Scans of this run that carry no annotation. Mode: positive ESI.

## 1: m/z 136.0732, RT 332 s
[
95.064 10.4
119.063 12.3
133.054 11.8
136.072 100.0
]

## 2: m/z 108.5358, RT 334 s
[
87.002 100.0
97.025 53.2
97.992 33.3
98.014 59.5
]

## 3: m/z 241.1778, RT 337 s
[
81.029 61.9
82.031 88.1
88.076 40.5
126.905 6.0
127.145 57.1
129.049 8.3
130.062 60.7
141.091 73.8
148.086 75.0
162.008 32.2
173.098 40.5
177.007 42.8
177.979 32.2
181.970 29.8
182.235 29.8
183.143 57.1
195.129 48.8
199.183 25.0
200.943 67.9
227.975 60.7
241.182 100.0
]

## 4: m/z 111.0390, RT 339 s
[
87.002 95.8
88.021 81.9
96.009 80.6
97.030 55.6
99.012 84.7
100.008 79.2
109.012 100.0
109.031 100.0
]

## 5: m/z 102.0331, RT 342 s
[
79.016 78.8
79.897 11.2
84.959 16.8
88.022 100.0
89.022 17.4
97.027 70.2
100.027 13.6
]

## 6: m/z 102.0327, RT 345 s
[
79.015 100.0
88.025 53.7
97.028 61.0
]

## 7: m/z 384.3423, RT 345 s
[
97.060 44.6
97.105 49.5
100.114 41.6
128.104 63.4
137.126 54.4
147.078 36.6
162.010 60.4
176.148 41.6
182.117 41.6
199.157 45.6
200.118 38.6
208.831 35.6
222.959 44.6
252.066 50.5
254.893 46.5
254.938 42.6
264.919 38.6
276.855 48.5
277.216 35.6
282.277 38.6
283.926 38.6
288.068 35.6
294.983 81.2
309.149 53.5
313.957 35.6
318.117 52.5
325.199 46.5
338.339 40.6
339.222 38.6
339.339 39.6
344.139 36.6
344.261 39.6
353.343 45.6
365.331 41.6
366.307 40.6
384.347 100.0
]

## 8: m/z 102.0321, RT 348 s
[
79.017 67.3
88.023 63.6
88.044 11.7
88.891 23.5
89.024 12.3
91.027 37.6
91.118 4.3
94.018 38.3
95.878 6.8
97.028 100.0
99.004 27.8
]

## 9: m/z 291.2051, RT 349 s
[
83.022 30.9
138.940 30.9
163.105 21.1
171.011 26.8
174.897 18.6
176.037 2.6
190.002 19.1
203.138 29.4
213.034 15.5
215.129 16.5
219.173 100.0
219.207 4.1
220.183 19.6
227.008 26.3
227.101 28.9
236.145 24.2
239.115 34.5
249.974 23.2
250.940 25.8
267.727 2.6
]

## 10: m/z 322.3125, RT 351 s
[
77.010 8.6
92.087 100.0
96.926 56.9
98.104 8.6
199.075 89.7
212.081 70.7
243.008 84.5
245.011 72.4
250.179 63.8
253.023 77.6
265.129 91.4
268.946 19.0
308.080 55.2
]

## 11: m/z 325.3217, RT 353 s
[
84.959 19.8
97.990 20.4
111.115 9.3
125.130 16.3
154.033 1.5
171.009 19.2
172.158 14.9
178.831 7.9
184.205 9.0
211.118 7.6
224.083 16.9
228.062 21.6
241.235 12.0
262.997 11.1
265.174 15.5
267.152 11.7
275.078 7.3
283.146 17.5
284.318 12.0
285.285 11.7
289.190 10.2
289.223 12.0
291.164 8.5
299.139 6.7
303.301 15.2
309.296 23.0
312.268 16.3
312.820 12.0
325.324 100.0
]

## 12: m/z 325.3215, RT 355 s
[
101.984 2.3
110.105 31.1
111.115 20.1
133.031 16.4
144.018 14.6
155.175 11.0
168.176 22.4
180.030 2.3
180.096 24.2
199.182 21.9
199.204 8.7
203.059 23.7
211.020 18.7
213.194 15.1
226.254 18.3
232.166 22.4
236.901 20.5
242.995 27.9
255.207 21.5
264.928 22.8
267.263 27.9
268.125 16.4
273.093 10.0
285.284 21.5
286.272 16.4
310.003 7.8
316.166 3.7
323.186 14.6
325.321 100.0
]

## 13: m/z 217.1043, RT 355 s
[
97.990 18.8
106.903 19.2
135.966 20.4
151.979 15.8
170.991 22.9
176.972 17.5
177.134 15.8
185.039 27.1
201.078 5.0
201.185 19.2
209.012 12.9
217.105 100.0
]

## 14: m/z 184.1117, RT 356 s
[
84.955 7.2
97.973 12.1
97.988 9.4
99.972 9.9
103.005 1.3
105.033 16.4
109.097 7.5
113.964 15.0
116.002 16.1
117.979 14.2
125.033 12.1
125.986 17.7
139.990 13.1
142.977 26.5
143.993 9.9
144.993 15.3
157.105 17.7
161.968 15.6
162.011 17.4
162.950 1.3
163.113 13.4
171.136 1.3
178.994 12.3
184.113 100.0
]

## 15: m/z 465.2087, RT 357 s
[
136.071 51.0
148.008 60.4
158.993 51.0
183.049 53.1
233.158 39.6
236.993 43.8
240.843 45.8
242.150 51.0
251.104 51.0
257.116 43.8
272.148 63.5
274.014 50.0
296.861 41.7
353.122 39.6
360.151 49.0
360.947 50.0
372.329 50.0
374.254 64.6
376.179 40.6
380.806 56.2
381.116 39.6
383.158 88.5
386.651 41.7
392.199 53.1
394.170 69.8
401.153 49.0
404.968 39.6
407.276 46.9
407.348 55.2
412.714 61.5
419.175 100.0
421.926 47.9
425.088 43.8
437.196 41.7
442.185 76.0
443.189 39.6
]

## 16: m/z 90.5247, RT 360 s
[
79.015 62.9
80.010 60.2
88.021 100.0
89.022 61.1
]

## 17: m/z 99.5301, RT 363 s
[
88.021 86.0
92.024 28.5
96.011 25.9
97.028 100.0
]

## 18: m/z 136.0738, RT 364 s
[
115.030 38.7
124.975 27.4
136.073 100.0
]

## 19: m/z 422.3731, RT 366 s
[
125.986 22.0
142.118 22.0
178.890 33.6
180.099 22.0
200.942 23.4
213.165 22.0
225.212 24.3
226.213 17.3
235.941 15.9
237.259 19.2
238.203 16.4
243.126 30.4
251.026 22.4
261.216 21.0
265.090 21.0
274.251 16.4
278.249 23.4
283.186 19.2
284.949 31.8
310.914 24.8
315.300 17.3
318.372 28.5
323.329 18.2
333.123 23.4
338.336 19.6
339.115 26.2
348.321 28.5
349.327 21.5
350.337 35.1
361.348 22.9
376.319 100.0
377.319 35.1
379.329 16.4
379.371 31.8
393.342 24.8
422.376 87.4
]

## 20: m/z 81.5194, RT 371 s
[
80.949 75.4
81.011 100.0
]

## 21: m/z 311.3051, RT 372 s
[
80.945 5.7
97.097 100.0
109.106 65.5
112.992 37.9
172.006 86.2
172.946 44.8
192.844 41.4
195.115 32.2
196.027 75.9
198.854 67.8
216.058 33.3
237.109 29.9
251.155 37.9
256.107 33.3
267.146 70.1
275.144 59.8
281.246 35.6
291.229 37.9
305.716 5.7
309.156 58.6
309.233 25.3
]

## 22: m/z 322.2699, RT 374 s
[
119.963 76.5
125.026 54.4
184.980 54.4
186.022 17.7
189.045 100.0
208.811 7.4
211.185 48.5
222.891 19.1
259.942 45.6
264.272 52.9
278.276 60.3
281.946 30.9
286.047 52.9
293.693 60.3
]

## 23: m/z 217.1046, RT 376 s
[
97.988 32.3
122.998 25.2
134.964 20.6
144.106 33.5
149.069 29.0
152.892 31.0
157.025 25.2
158.965 27.1
171.985 35.5
189.931 28.4
193.006 32.3
193.977 21.9
202.130 23.2
217.104 100.0
]

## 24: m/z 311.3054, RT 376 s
[
95.083 46.8
176.026 37.6
180.897 50.3
189.107 27.0
193.908 24.1
210.901 14.9
223.149 27.7
230.892 28.4
231.182 3.5
235.144 51.1
236.240 31.2
237.117 37.6
240.158 3.5
244.911 22.7
246.051 41.8
249.974 32.6
250.178 62.4
252.204 24.8
252.767 8.5
253.159 29.1
268.301 22.0
268.734 5.0
269.699 8.5
271.161 20.6
271.934 22.0
284.150 28.4
292.216 25.5
295.163 41.8
309.138 17.0
309.229 28.4
311.304 100.0
]

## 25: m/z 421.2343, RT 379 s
[
90.974 35.6
145.014 4.3
154.053 60.0
171.144 28.7
255.887 29.6
266.243 25.2
270.916 46.1
285.123 11.3
296.193 36.5
311.211 32.2
315.307 37.4
315.922 40.0
321.150 50.4
332.959 28.7
341.271 57.4
348.311 36.5
360.207 41.7
374.296 17.4
374.415 22.6
376.284 29.6
376.322 39.1
388.338 35.6
391.081 41.7
393.341 68.7
398.158 35.6
405.343 30.4
419.173 33.0
421.232 100.0
]

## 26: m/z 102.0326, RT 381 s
[
79.017 88.8
79.106 33.7
84.960 24.7
88.021 100.0
89.009 10.7
97.026 60.1
]

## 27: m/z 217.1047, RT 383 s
[
88.953 44.6
104.006 37.7
133.925 44.6
133.989 36.2
135.112 36.9
135.848 31.5
139.023 32.3
145.077 21.5
157.053 33.8
157.100 20.0
158.074 31.5
161.133 32.3
169.986 28.5
175.139 23.1
175.995 36.9
193.007 32.3
195.034 23.8
198.865 27.7
213.982 12.3
217.102 100.0
]

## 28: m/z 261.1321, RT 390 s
[
101.030 2.6
133.097 20.4
143.998 25.7
158.970 8.9
160.976 25.1
160.994 7.3
168.073 17.3
179.089 23.0
186.017 18.8
200.117 16.7
213.967 14.7
220.936 17.3
221.045 12.0
226.149 13.1
258.965 26.2
259.272 14.1
261.129 100.0
]

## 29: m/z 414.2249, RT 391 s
[
80.943 5.3
150.981 20.6
163.103 20.1
186.948 18.7
219.031 20.1
226.916 36.4
240.091 15.8
254.110 27.3
261.037 13.9
261.095 7.7
273.971 5.7
278.897 15.3
283.176 20.6
295.062 15.8
301.144 100.0
302.149 23.0
305.883 4.8
316.828 27.8
321.117 19.1
338.135 17.7
338.329 10.5
342.960 27.3
354.199 18.7
354.244 28.7
357.154 13.4
371.167 28.7
371.459 6.7
372.172 13.9
373.170 22.0
374.070 26.8
377.148 12.9
395.217 15.8
395.357 13.9
398.072 15.3
412.109 17.7
412.331 16.3
]

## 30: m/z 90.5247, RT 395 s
[
79.018 100.0
88.006 70.3
88.019 65.6
88.122 48.4
]

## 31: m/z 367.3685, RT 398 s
[
83.087 25.6
85.098 35.3
165.091 40.6
172.095 26.3
186.109 25.6
189.164 39.1
192.904 12.0
194.083 27.8
217.002 36.1
226.099 24.8
241.003 36.8
247.169 39.1
248.048 33.1
252.249 38.4
254.093 19.5
255.061 33.1
257.151 34.6
264.911 38.4
272.000 24.8
280.209 11.3
287.090 36.8
289.006 31.6
289.192 42.8
308.244 33.1
315.861 18.0
323.343 24.8
324.327 37.6
325.022 49.6
342.867 13.5
350.351 60.9
351.181 27.1
351.330 32.3
365.277 35.3
365.353 50.4
365.448 9.8
367.372 100.0
]

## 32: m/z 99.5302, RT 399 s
[
79.016 75.0
80.973 46.6
81.955 38.8
88.024 44.8
88.999 37.9
97.009 62.1
97.027 100.0
97.988 31.9
98.004 40.5
]

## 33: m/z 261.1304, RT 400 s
[
135.001 26.4
157.092 26.4
172.097 31.3
184.100 31.3
186.008 25.1
186.076 22.1
193.120 37.4
195.145 3.1
204.068 17.8
220.011 36.8
220.971 28.2
223.104 3.1
226.203 28.8
243.143 21.5
261.132 100.0
]

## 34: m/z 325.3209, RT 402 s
[
101.073 34.4
107.098 26.3
125.057 25.0
145.053 32.4
147.088 31.8
156.135 34.4
166.123 27.0
177.131 36.5
181.155 39.2
212.084 31.1
243.938 8.8
253.201 3.4
256.078 14.9
265.258 22.3
267.283 31.8
269.210 23.6
281.963 3.4
282.307 20.9
282.895 12.2
283.253 30.4
299.057 41.2
301.897 20.9
310.325 25.7
312.099 25.7
323.165 24.3
323.215 36.5
323.244 34.4
323.269 31.8
323.301 19.6
325.323 100.0
]

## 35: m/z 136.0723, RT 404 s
[
94.961 2.2
98.986 20.4
136.073 100.0
]

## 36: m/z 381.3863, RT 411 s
[
82.950 51.4
112.113 54.3
133.079 52.4
141.034 40.0
145.046 45.7
151.098 47.6
151.147 55.2
195.124 48.6
205.919 42.8
209.193 57.1
222.188 47.6
239.208 59.0
239.894 27.6
247.770 40.9
258.988 56.2
262.072 36.2
266.286 43.8
268.112 41.9
276.138 31.4
293.033 19.0
315.181 46.7
323.308 36.2
331.203 39.0
336.711 57.1
337.178 46.7
338.336 33.3
341.224 40.0
342.106 19.0
343.221 22.9
345.121 42.8
345.246 51.4
363.320 78.1
363.357 31.4
364.309 100.0
365.308 25.7
381.382 90.5
]

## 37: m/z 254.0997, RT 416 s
[
107.964 31.5
138.138 26.7
147.885 3.0
172.096 67.9
177.086 15.8
197.150 27.3
212.933 33.3
214.113 22.4
219.119 25.5
219.222 26.7
239.151 33.9
254.100 100.0
]

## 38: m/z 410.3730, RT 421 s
[
96.923 23.8
119.096 17.3
137.135 35.1
165.110 32.2
177.113 31.0
184.894 32.2
194.186 11.3
199.179 23.8
211.983 19.6
220.963 14.9
252.237 33.9
260.931 24.4
267.927 16.7
281.843 12.5
289.254 18.5
293.214 26.8
308.161 33.3
308.315 28.0
317.773 16.1
338.347 39.3
345.302 23.8
348.336 26.2
348.887 23.2
349.333 27.4
350.363 33.3
353.197 29.8
353.287 19.0
363.335 23.2
366.160 39.9
368.248 18.5
371.180 31.0
372.234 22.0
376.322 45.8
393.349 40.5
395.205 11.3
410.370 100.0
]

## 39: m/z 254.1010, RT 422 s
[
84.086 23.3
87.042 54.7
97.105 43.3
101.071 25.3
107.967 33.3
114.951 41.3
117.977 20.0
126.089 31.3
141.178 29.3
155.029 3.3
168.079 30.7
169.135 33.3
172.096 99.3
173.088 10.7
175.131 26.0
189.995 29.3
192.833 29.3
193.950 42.7
194.082 24.7
194.837 30.7
195.093 45.3
196.130 40.0
198.103 25.3
212.148 28.7
215.205 16.0
237.134 20.7
237.219 26.0
238.096 30.7
254.101 100.0
]

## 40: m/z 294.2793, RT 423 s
[
95.084 51.6
97.005 69.1
139.109 54.6
143.048 54.6
167.044 72.2
168.871 5.2
169.134 17.5
169.153 59.8
178.165 40.2
179.137 32.0
183.046 34.0
203.904 5.2
210.226 49.5
218.273 5.2
219.172 58.7
227.123 38.1
233.109 39.2
248.149 5.2
264.107 55.7
265.997 52.6
275.939 40.2
277.262 56.7
294.279 100.0
]

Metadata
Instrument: maXis
Sample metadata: run type: blank; method: C18 reversed-phase, positive mode, maXis
Title: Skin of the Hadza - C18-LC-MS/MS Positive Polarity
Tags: food, honey, plants, environment
Repository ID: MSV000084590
